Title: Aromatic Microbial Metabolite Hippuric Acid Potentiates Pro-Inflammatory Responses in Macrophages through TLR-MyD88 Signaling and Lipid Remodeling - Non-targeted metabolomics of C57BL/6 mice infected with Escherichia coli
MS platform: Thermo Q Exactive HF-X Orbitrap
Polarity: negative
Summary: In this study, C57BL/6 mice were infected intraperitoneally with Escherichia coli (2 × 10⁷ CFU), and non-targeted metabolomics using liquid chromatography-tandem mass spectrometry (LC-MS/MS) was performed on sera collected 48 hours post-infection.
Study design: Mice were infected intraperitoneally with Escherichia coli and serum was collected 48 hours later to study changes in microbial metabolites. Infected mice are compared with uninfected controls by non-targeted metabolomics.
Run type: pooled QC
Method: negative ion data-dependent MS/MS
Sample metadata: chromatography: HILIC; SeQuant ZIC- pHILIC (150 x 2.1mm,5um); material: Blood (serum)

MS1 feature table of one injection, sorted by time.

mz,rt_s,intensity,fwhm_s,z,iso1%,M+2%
99.926,120,1.3e6,3,-,-,-
174.957,120,8.3e5,7,-,-,-
102.056,120,6.7e5,18,-,-,-
162.893,120,5.4e5,18,-,-,-
144.916,120,4.0e5,3,-,-,-
187.905,120,3.2e5,4,-,-,-
100.986,121,4.1e5,5,-,-,-
170.997,122,3.5e5,11,-,-,-
128.035,122,3.7e5,24,-,-,-
194.906,123,3.2e6,13,-,-,-
105.989,124,2.0e6,13,-,-,-
161.914,124,9.1e5,17,-,-,-
195.906,124,4.3e5,14,-,-,-
172.958,127,4.2e5,3,-,-,-
75.020,129,4.7e5,5,-,-,-
187.905,130,4.8e5,9,-,-,-
188.986,131,3.0e6,21,-,-,-
216.854,131,6.8e5,17,-,-,-
144.916,132,3.5e5,6,-,-,-
84.009,133,2.7e6,28,-,-,-
86.000,133,2.0e6,39,-,-,-
93.035,139,5.2e6,25,-,-,-
77.013,139,3.6e6,13,-,-,-
172.991,140,5.9e6,35,-,-,-
184.071,141,3.4e6,19,-,-,-
307.264,144,5.0e5,24,1,28,-
84.009,145,2.2e6,25,-,-,-
75.003,145,1.4e6,8,-,-,-
309.280,145,6.2e5,26,-,-,-
75.001,145,4.4e5,9,-,-,-
333.257,145,4.3e5,23,-,-,-
75.016,145,3.5e5,6,-,-,-
278.225,145,3.3e5,9,-,-,-
271.228,145,3.3e5,24,-,-,-
301.217,146,8.3e5,25,1,31,-
74.997,146,6.1e5,10,-,-,-
257.240,146,5.3e5,24,-,-,-
269.212,146,3.3e5,25,-,-,-
327.233,147,5.6e6,26,-,-,-
112.986,147,3.4e6,14,-,-,-
254.221,147,1.8e6,29,-,-,-
347.210,147,4.0e5,19,2,56,-
74.999,147,3.7e5,6,-,-,-
237.150,147,3.3e5,28,-,-,-
277.217,148,3.4e6,28,1,18,-
305.249,148,6.9e5,24,-,-,-
329.249,148,6.2e5,26,-,-,-
91.022,149,6.0e6,6,-,-,-
251.202,149,5.3e5,22,-,-,-
241.181,149,5.0e5,28,-,-,-
239.165,149,4.1e5,27,-,-,-
317.212,149,3.8e5,28,-,-,-
227.202,150,5.8e6,24,-,-,-
241.217,150,9.8e5,40,-,-,-
281.241,150,7.8e5,19,-,-,-
267.233,150,6.7e5,25,1,26,-
223.170,150,5.4e5,25,-,-,-
255.225,150,4.8e5,15,-,-,-
149.001,152,3.0e6,30,1,5,-
108.996,152,6.6e5,41,-,-,-
299.026,152,5.6e5,31,-,-,-
295.228,152,3.6e5,24,-,-,-
117.056,153,5.7e6,8,-,-,-
695.429,153,2.3e6,31,1,46,13
319.228,153,1.8e6,28,1,23,-
223.028,153,1.4e6,35,-,-,-
228.205,153,9.9e5,28,-,-,-
498.290,153,9.0e5,29,-,-,-
313.079,153,6.8e5,32,-,-,-
171.103,153,6.0e5,29,-,-,-
166.040,153,5.1e5,23,-,-,-
297.244,153,4.8e5,24,1,24,-
373.045,153,3.9e5,24,-,-,-
126.061,154,5.4e6,9,-,-,-
328.236,154,1.3e6,27,-,-,-
75.014,154,1.1e6,14,-,-,-
283.256,154,7.6e5,22,-,-,-
304.236,154,6.6e5,25,-,-,-
188.002,154,6.2e5,13,-,-,-
297.047,154,4.9e5,29,-,-,-
155.108,154,4.1e5,27,-,-,-
165.041,155,4.2e6,34,-,-,-
75.014,155,1.4e6,13,-,-,-
269.249,155,8.0e5,28,1,20,-
75.005,155,7.6e5,8,-,-,-
866.558,155,6.7e5,26,-,-,-
343.228,155,5.6e5,23,-,-,-
197.155,155,3.6e5,21,-,-,-
279.224,155,3.1e5,29,-,-,-
112.986,155,5.1e6,8,-,-,-
138.020,155,2.8e6,51,-,-,-
152.996,155,6.8e5,20,-,-,-
149.009,155,6.2e5,33,-,-,-
135.971,155,5.6e5,30,-,-,-
345.207,155,4.0e5,34,-,-,-
291.197,155,3.9e5,27,-,-,-
74.997,156,3.8e5,11,-,-,-
142.100,156,3.2e5,8,-,-,-
187.007,158,4.5e6,13,-,-,-
93.001,158,8.9e5,35,-,-,-
157.087,158,4.1e5,29,-,-,-
499.293,158,3.4e5,29,-,-,-
158.127,158,3.1e5,25,-,-,-
101.061,159,2.3e6,47,1,6,-
129.056,160,4.6e6,24,-,-,-
143.108,160,3.0e6,49,-,-,-
196.025,161,5.6e5,25,-,-,-
151.040,161,5.2e5,33,-,-,-
167.020,161,4.1e5,26,-,-,-
141.092,161,3.4e5,37,-,-,-
149.001,161,3.2e6,5,-,-,-
206.082,161,9.4e5,26,-,-,-
525.282,161,8.1e5,24,1,20,-
213.015,161,5.6e5,59,-,-,-
482.240,161,5.5e5,18,-,-,-
820.571,161,4.4e5,18,-,-,-
101.024,162,2.3e6,12,-,-,-
172.098,162,1.8e6,26,-,-,-
391.286,162,1.3e6,26,-,-,-
512.269,162,1.1e6,26,1,31,-
520.342,162,8.6e5,24,-,-,-
405.265,162,8.5e5,20,-,-,-
154.087,162,7.7e5,32,-,-,-
239.140,162,7.6e5,41,-,-,-
311.169,162,6.1e5,34,-,-,-
458.240,162,4.8e5,26,-,-,-
115.004,162,4.0e5,9,-,-,-
92.022,162,3.5e5,23,-,-,-
285.207,162,3.4e5,20,-,-,-
462.271,162,3.3e5,18,-,-,-
76.012,163,5.7e6,24,-,-,-
187.007,163,4.2e6,10,-,-,-
476.279,163,2.4e6,20,1,24,-
438.271,163,1.7e6,22,-,-,-
190.054,163,1.4e6,11,-,-,-
225.008,163,9.9e5,33,-,-,-
478.294,163,7.8e5,20,-,-,-
846.589,163,7.6e5,28,1,55,-
566.326,163,7.3e5,22,-,-,-
169.018,163,4.3e5,12,-,-,-
99.045,163,3.4e5,16,-,-,-
172.991,164,5.6e6,20,-,-,-
628.327,164,3.3e6,33,-,-,-
500.279,164,2.4e6,20,1,29,-
481.237,164,1.8e6,23,-,-,-
136.892,164,9.3e5,29,-,-,-
602.311,164,6.9e5,11,-,-,-
135.045,164,5.0e5,27,-,-,-
149.061,164,4.8e5,31,-,-,-
492.250,164,4.0e5,18,-,-,-
559.335,164,3.3e5,8,-,-,-
612.262,164,3.3e5,27,-,-,-
604.327,165,4.0e6,22,1,34,-
130.944,165,2.4e6,15,-,-,-
100.934,165,5.6e5,8,-,-,-
496.282,165,5.2e5,19,-,-,-
107.923,165,4.3e5,23,-,-,-
392.289,165,3.8e5,15,-,-,-
494.326,166,5.9e6,21,1,28,4
237.125,166,5.1e6,14,1,12,-
459.252,166,4.7e6,23,1,33,-
518.326,166,3.1e6,27,1,34,-
464.279,166,3.0e6,20,1,26,-
524.279,166,2.6e6,23,-,-,-
457.237,166,2.1e6,25,-,-,-
115.921,166,2.0e6,14,-,-,-
522.357,166,1.5e6,29,1,37,-
488.279,166,1.5e6,25,1,28,-
452.279,166,1.5e6,15,1,23,-
492.310,166,1.2e6,19,-,-,-
180.019,166,1.1e6,22,-,-,-
118.927,166,8.5e5,48,-,-,-
483.252,166,8.0e5,18,1,47,-
145.050,166,7.2e5,10,-,-,-
619.290,166,7.0e5,19,-,-,-
842.557,166,5.9e5,29,1,58,-
490.294,166,5.7e5,18,-,-,-
248.080,166,5.5e5,16,-,-,-
165.056,166,5.5e5,25,-,-,-
507.252,166,5.1e5,19,-,-,-
508.260,166,4.2e5,14,-,-,-
867.561,166,3.9e5,16,-,-,-
118.918,166,3.4e5,12,-,-,-
185.082,166,3.3e5,23,-,-,-
521.345,166,3.2e5,24,-,-,-
117.929,166,4.2e6,47,1,6,-
115.040,166,2.6e6,35,-,-,-
463.284,166,2.4e6,23,1,22,33
144.067,166,2.1e6,5,-,-,-
114.934,166,1.7e6,49,-,-,-
468.250,166,1.6e6,16,1,22,-
558.333,166,1.5e6,20,-,-,-
158.082,166,1.3e6,20,-,-,-
629.330,166,1.3e6,22,-,-,-
461.269,166,1.3e6,20,-,-,-
152.996,166,1.2e6,15,-,-,-
156.067,166,1.2e6,9,-,-,-
542.326,166,9.9e5,20,1,31,-
480.310,166,9.5e5,16,-,-,-
606.343,166,9.0e5,29,1,37,-
135.945,166,8.8e5,13,-,-,-
570.342,166,8.5e5,27,1,41,-
554.311,166,8.2e5,14,-,-,-
407.221,166,7.4e5,7,-,-,-
325.184,166,6.1e5,24,-,-,-
419.257,166,5.9e5,10,-,-,-
377.270,166,5.5e5,15,-,-,-
455.220,166,3.6e5,18,-,-,-
132.923,166,3.5e5,13,-,-,-
171.066,166,3.4e5,24,-,-,-
139.083,166,3.1e5,20,-,-,-
129.056,167,5.7e6,9,1,9,-
177.023,167,2.4e6,4,-,-,-
125.055,167,2.2e6,4,-,-,-
78.959,167,2.2e6,24,-,-,-
257.176,167,1.7e6,5,-,-,-
147.066,167,1.3e6,5,-,-,-
303.127,167,7.1e5,4,-,-,-
127.050,167,5.4e5,8,-,-,-
125.001,167,4.7e5,18,-,-,-
148.040,167,3.9e5,7,-,-,-
68.996,167,3.8e5,15,-,-,-
423.252,167,3.2e5,23,-,-,-
146.028,168,3.9e6,4,-,-,-
201.113,168,3.3e6,4,-,-,-
134.061,168,3.0e6,3,-,-,-
171.056,168,2.1e6,4,-,-,-
255.160,168,1.6e6,4,-,-,-
283.996,168,1.1e6,4,-,-,-
180.034,168,1.0e6,4,-,-,-
337.039,168,1.0e6,4,-,-,-
143.035,168,9.4e5,4,-,-,-
185.068,168,7.8e5,3,-,-,-
122.033,168,7.0e5,7,-,-,-
679.405,168,6.5e5,3,-,-,-
364.062,168,6.3e5,3,-,-,-
309.171,168,6.2e5,4,-,-,-
139.078,168,5.4e5,5,-,-,-
156.045,168,5.2e5,5,-,-,-
79.957,168,5.2e5,4,-,-,-
99.009,168,4.8e5,4,-,-,-
425.231,168,4.6e5,5,-,-,-
159.066,168,3.7e5,24,-,-,-
157.051,168,3.6e5,13,-,-,-
113.061,168,3.6e5,8,-,-,-
269.176,168,3.4e5,6,-,-,-
74.025,168,3.3e5,4,-,-,-
295.119,169,5.6e6,3,1,20,-
309.102,169,3.2e6,4,-,-,-
147.056,169,3.0e6,3,-,-,-
249.088,169,2.8e6,4,-,-,-
477.739,169,2.0e6,4,2,49,-
167.071,169,1.9e6,3,-,-,-
423.002,169,1.7e6,3,-,-,-
127.076,169,1.6e6,4,-,-,-
121.076,169,1.4e6,3,-,-,-
277.112,169,1.4e6,3,-,-,-
243.160,169,1.4e6,4,-,-,-
131.071,169,1.4e6,24,-,-,-
253.145,169,1.2e6,4,-,-,-
242.983,169,1.1e6,3,-,-,-
205.035,169,1.1e6,3,-,-,-
103.345,169,1.1e6,2,-,-,-
102.736,169,1.0e6,2,-,-,-
130.066,169,1.0e6,3,-,-,-
197.046,169,1.0e6,2,-,-,-
194.049,169,9.8e5,4,-,-,-
128.084,169,8.9e5,6,-,-,-
186.114,169,8.0e5,4,-,-,-
215.093,169,7.9e5,4,-,-,-
402.102,169,7.6e5,3,-,-,-
530.280,169,7.5e5,4,-,-,-
415.198,169,7.1e5,5,-,-,-
113.024,169,6.9e5,5,-,-,-
353.034,169,6.9e5,7,-,-,-
111.009,169,5.7e5,4,-,-,-
228.010,169,5.6e5,3,-,-,-
464.302,169,5.2e5,3,-,-,-
101.821,169,4.5e5,3,-,-,-
145.087,169,4.5e5,5,-,-,-
365.233,169,3.8e5,14,-,-,-
414.236,169,3.7e5,4,-,-,-
187.098,169,3.3e5,8,-,-,-
173.082,169,3.1e5,4,-,-,-
443.156,169,3.8e6,4,1,22,-
241.093,169,2.4e6,4,-,-,-
267.124,169,2.1e6,4,-,-,-
129.019,169,2.0e6,5,-,-,-
215.073,169,1.9e6,3,-,-,-
229.058,169,1.3e6,4,-,-,-
116.050,169,1.3e6,4,-,-,-
381.229,169,1.2e6,4,-,-,-
345.138,169,9.3e5,4,-,-,-
229.119,169,9.0e5,3,-,-,-
227.997,169,8.4e5,4,-,-,-
174.056,169,7.6e5,3,-,-,-
379.141,169,7.5e5,4,-,-,-
80.965,169,6.9e5,6,-,-,-
272.169,169,6.9e5,2,-,-,-
291.124,169,6.4e5,4,-,-,-
275.104,169,5.3e5,4,-,-,-
469.101,169,4.9e5,6,-,-,-
111.020,169,4.8e5,4,-,-,-
423.276,169,4.7e5,5,-,-,-
162.023,169,4.6e5,3,-,-,-
143.071,169,4.4e5,25,-,-,-
707.337,169,4.0e5,4,-,-,-
437.259,169,4.0e5,14,-,-,-
379.213,169,3.8e5,9,-,-,-
169.087,169,3.4e5,8,-,-,-
583.313,169,3.2e5,4,-,-,-
213.002,170,1.8e6,4,-,-,-
210.044,170,1.4e6,4,-,-,-
79.957,170,1.2e6,6,-,-,-
122.025,170,1.1e6,4,-,-,-
213.000,170,1.0e6,4,-,-,-
226.987,170,9.3e5,3,-,-,-
211.107,170,7.9e5,4,-,-,-
212.904,170,7.6e5,4,-,-,-
279.996,170,7.1e5,4,-,-,-
132.045,170,7.0e5,4,-,-,-
237.113,170,5.3e5,5,-,-,-
208.103,170,4.4e5,4,-,-,-
550.316,170,3.6e5,22,-,-,-
175.072,171,5.3e6,4,-,-,-
160.070,171,3.0e6,5,2,18,-
321.147,171,1.9e6,5,1,16,-
241.083,171,1.7e6,4,-,-,-
138.056,171,8.4e5,5,-,-,-
241.181,171,8.4e5,5,-,-,-
454.093,171,7.9e5,3,-,-,-
429.177,171,3.7e5,7,-,-,-
199.997,171,3.4e5,6,-,-,-
110.976,171,5.1e6,6,-,-,-
113.036,171,2.3e6,5,-,-,-
214.085,171,1.1e6,6,-,-,-
353.066,171,3.9e5,3,-,-,-
528.279,172,1.3e6,6,1,20,-
404.193,172,5.2e5,5,-,-,-
351.158,172,3.9e5,6,-,-,-
208.029,173,1.1e6,6,-,-,-
90.019,173,3.9e5,6,-,-,-
193.051,173,3.9e5,5,-,-,-
210.995,173,3.6e5,13,-,-,-
195.033,174,1.5e6,3,-,-,-
263.060,174,4.1e5,9,-,-,-
133.058,174,3.4e5,6,-,-,-
204.067,175,4.2e6,3,-,-,-
460.260,175,9.4e5,11,-,-,-
153.019,175,6.5e5,8,-,-,-
86.773,175,4.7e5,7,-,-,-
87.245,175,4.5e5,7,-,-,-
86.025,175,4.2e5,8,-,-,-
114.069,176,5.3e5,6,-,-,-
275.089,176,4.5e5,6,-,-,-
93.035,177,5.8e6,26,-,-,-
381.178,177,5.9e5,11,-,-,-
76.970,177,8.0e5,63,-,-,-
229.145,177,4.0e5,9,-,-,-
82.954,177,3.6e5,9,-,-,-
159.894,177,3.5e5,37,-,-,-
231.078,178,7.1e5,9,-,-,-
124.053,178,4.1e5,6,-,-,-
158.061,178,3.9e5,8,-,-,-
152.035,178,3.8e5,38,-,-,-
378.242,180,2.7e6,17,1,19,-
186.056,180,5.6e5,8,-,-,-
75.014,180,3.9e5,4,-,-,-
101.024,181,2.2e6,10,-,-,-
101.061,181,1.8e6,12,-,-,-
75.003,181,5.4e5,6,-,-,-
376.226,181,4.3e5,16,-,-,-
160.893,181,3.3e5,37,-,-,-
254.070,181,3.3e5,8,-,-,-
138.020,182,2.9e6,8,-,-,-
76.012,182,2.9e6,3,-,-,-
73.030,182,1.8e6,13,-,-,-
162.893,182,5.7e5,40,-,-,-
96.977,182,4.6e5,64,-,-,-
75.014,182,4.1e5,3,-,-,-
91.022,183,3.5e6,16,-,-,-
417.120,183,7.7e5,13,1,22,-
215.104,183,6.0e5,10,-,-,-
75.014,183,4.3e5,3,-,-,-
283.082,184,5.7e6,9,1,13,-
121.029,184,2.2e6,9,-,-,-
84.009,185,1.8e6,13,-,-,-
75.015,185,4.3e5,5,-,-,-
190.051,187,1.3e6,10,1,12,-
143.108,188,2.5e6,67,-,-,-
75.198,188,3.9e5,4,-,-,-
86.000,189,1.8e6,19,-,-,-
179.035,190,5.6e6,13,1,9,-
168.999,190,3.2e6,4,-,-,-
194.906,190,2.9e6,19,-,-,-
130.051,190,2.3e6,15,-,-,-
380.257,190,5.2e5,24,-,-,-
460.261,190,3.4e5,9,-,-,-
150.989,190,5.2e5,9,-,-,-
156.895,190,3.3e5,33,-,-,-
